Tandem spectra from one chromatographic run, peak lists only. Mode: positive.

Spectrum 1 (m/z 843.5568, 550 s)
87.044; 5.5
101.095; 0.8
203.125; 1.8
258.165; 1.3
337.104; 1.2
365.132; 1.2
429.279; 0.8
515.313; 0.9
525.357; 2.8
526.358; 2.6
643.424; 0.9
764.525; 0.8
792.556; 0.9
820.550; 6.4
821.051; 5.0
821.554; 3.1
822.054; 1.5
822.562; 1.7
839.581; 1.8
839.940; 1.2
840.440; 1.0
840.571; 1.3
840.893; 1.3
841.076; 10.0
841.237; 4.0
841.584; 20.5
841.913; 12.6
843.556; 100.0

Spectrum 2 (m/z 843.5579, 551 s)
87.044; 3.5
226.951; 1.1
258.168; 0.8
337.104; 1.6
475.287; 0.7
501.400; 0.8
525.351; 1.4
527.407; 2.0
528.412; 0.7
670.460; 0.8
791.526; 0.9
792.026; 0.8
820.470; 0.7
820.557; 5.7
821.057; 4.3
821.557; 3.5
822.056; 1.1
839.591; 1.2
839.929; 1.5
840.580; 0.8
840.907; 2.0
841.083; 10.5
841.240; 1.9
841.481; 0.8
841.581; 15.8
841.919; 9.9
841.980; 1.2
843.556; 100.0

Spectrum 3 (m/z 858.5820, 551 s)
99.080; 5.4
101.095; 4.0
117.089; 3.7
159.136; 3.6
175.132; 5.2
186.122; 6.0
218.922; 3.2
226.953; 3.9
233.174; 4.6
244.166; 8.3
273.183; 7.8
302.204; 3.3
389.265; 7.5
418.297; 3.6
447.287; 9.9
505.337; 4.8
621.415; 6.4
679.457; 5.4
795.540; 6.7
835.581; 8.8
836.072; 11.5
854.599; 5.1
855.577; 5.1
855.644; 21.3
856.087; 8.7
856.595; 12.8
856.660; 11.3
858.580; 100.0

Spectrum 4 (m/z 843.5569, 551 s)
87.044; 3.2
226.950; 1.1
337.103; 0.8
473.278; 0.9
475.354; 0.9
527.411; 1.5
575.363; 1.2
625.411; 0.7
764.510; 0.8
765.500; 0.6
791.524; 1.4
792.033; 1.0
795.542; 0.6
797.550; 0.8
798.054; 0.9
820.490; 0.7
820.557; 5.5
821.056; 5.7
821.561; 3.7
822.054; 1.0
839.566; 0.7
839.928; 1.2
840.911; 1.3
841.083; 11.1
841.242; 2.5
841.579; 17.4
841.911; 9.8
843.558; 100.0

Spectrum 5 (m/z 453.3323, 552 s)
80.945; 4.3
187.002; 5.5
187.037; 91.1
188.040; 14.9
205.052; 5.0
206.045; 3.3
216.922; 20.8
219.915; 3.3
263.267; 3.7
283.256; 3.4
315.087; 3.2
450.750; 4.2
451.342; 2.8
453.333; 100.0

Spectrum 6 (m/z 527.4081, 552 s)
101.070; 4.9
133.087; 1.7
149.095; 2.0
184.888; 7.3
190.888; 1.9
226.950; 16.7
228.970; 2.4
243.135; 22.7
252.874; 2.3
273.140; 2.0
283.265; 2.1
310.877; 1.6
321.876; 1.8
353.801; 1.5
358.802; 1.5
410.759; 2.3
412.728; 2.2
422.327; 1.7
485.407; 1.7
510.477; 2.2
514.399; 2.4
524.361; 2.0
524.812; 2.5
525.231; 2.8
525.282; 2.2
525.350; 13.7
525.773; 2.2
527.407; 100.0

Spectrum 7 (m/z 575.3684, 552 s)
81.029; 12.7
117.089; 6.4
144.986; 6.2
164.921; 34.6
209.055; 51.8
210.052; 7.0
233.174; 11.5
255.142; 6.6
263.165; 6.6
301.159; 9.3
336.906; 8.7
338.101; 7.4
342.208; 6.4
371.173; 8.1
409.258; 6.8
471.286; 7.4
475.351; 100.0
476.352; 29.3
477.364; 10.2
487.314; 9.1
493.352; 10.2
497.859; 6.4
572.436; 6.6
572.468; 8.9
573.361; 7.9
573.404; 11.9
573.443; 6.2
575.374; 85.8

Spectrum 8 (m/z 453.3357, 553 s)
80.948; 3.5
90.982; 3.4
107.967; 3.8
187.037; 76.1
188.039; 2.8
205.046; 11.8
216.884; 2.8
216.928; 6.8
218.921; 2.9
226.951; 3.4
230.982; 4.9
232.021; 4.7
284.817; 4.1
311.167; 2.5
311.300; 2.5
320.862; 3.2
341.116; 2.4
342.776; 3.5
368.337; 2.7
370.305; 2.8
383.969; 2.4
401.024; 3.1
411.312; 4.4
414.294; 4.6
443.290; 3.7
450.740; 7.4
451.376; 2.5
453.330; 100.0

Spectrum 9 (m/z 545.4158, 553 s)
90.972; 1.5
107.969; 4.5
150.130; 3.6
185.893; 1.7
206.890; 2.5
226.946; 2.7
233.077; 2.7
233.113; 27.6
234.117; 4.2
235.127; 2.0
243.941; 1.7
251.125; 2.8
252.887; 2.2
259.133; 2.1
261.149; 7.8
271.245; 1.7
324.049; 2.1
337.102; 5.0
352.910; 1.8
414.987; 1.8
443.356; 2.0
480.980; 1.9
496.884; 1.7
542.428; 2.8
542.497; 1.6
543.339; 2.9
543.393; 8.7
545.416; 100.0

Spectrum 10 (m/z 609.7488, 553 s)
87.043; 5.6
117.089; 5.9
186.125; 6.2
200.950; 5.2
252.873; 4.2
267.187; 4.3
273.141; 3.5
286.860; 4.2
316.207; 4.0
329.206; 6.6
331.214; 3.5
411.367; 4.1
456.836; 3.5
472.178; 4.1
483.327; 3.9
517.400; 3.6
525.358; 3.7
545.422; 4.2
551.196; 3.8
589.398; 4.0
590.065; 16.7
590.404; 7.7
590.731; 5.3
603.503; 4.5
604.608; 4.8
607.461; 8.7
608.095; 8.7
609.750; 100.0

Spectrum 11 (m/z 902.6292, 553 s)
101.100; 1.8
117.093; 2.5
175.132; 2.5
226.950; 4.5
313.198; 2.7
420.880; 3.2
430.919; 2.4
587.555; 3.6
697.871; 1.8
768.713; 2.7
781.527; 1.7
809.540; 1.8
815.050; 3.2
837.634; 2.5
853.597; 2.0
865.047; 1.9
873.597; 9.6
874.109; 11.9
874.598; 4.4
893.793; 1.7
898.929; 2.9
899.295; 2.3
899.586; 2.8
899.675; 9.4
900.159; 4.0
900.652; 11.2
900.976; 2.2
902.626; 100.0

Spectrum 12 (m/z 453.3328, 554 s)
80.950; 5.0
82.947; 8.7
90.978; 11.9
111.081; 7.8
127.975; 8.0
139.074; 4.6
184.130; 6.9
184.890; 8.7
186.991; 4.6
187.036; 74.8
190.042; 4.3
205.049; 5.3
252.874; 4.8
282.822; 5.5
292.949; 4.6
318.883; 4.1
321.139; 4.3
342.788; 4.6
366.972; 4.3
436.999; 6.6
451.205; 9.2
451.312; 12.4
451.367; 5.3
453.333; 100.0

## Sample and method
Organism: Homo sapiens
Instrument: maXis
Study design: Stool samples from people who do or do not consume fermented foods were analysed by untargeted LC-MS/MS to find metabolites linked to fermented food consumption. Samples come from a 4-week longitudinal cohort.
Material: feces
Project: Danone fermentation study
Keywords: fecal, fermentation, fermented foods
Repository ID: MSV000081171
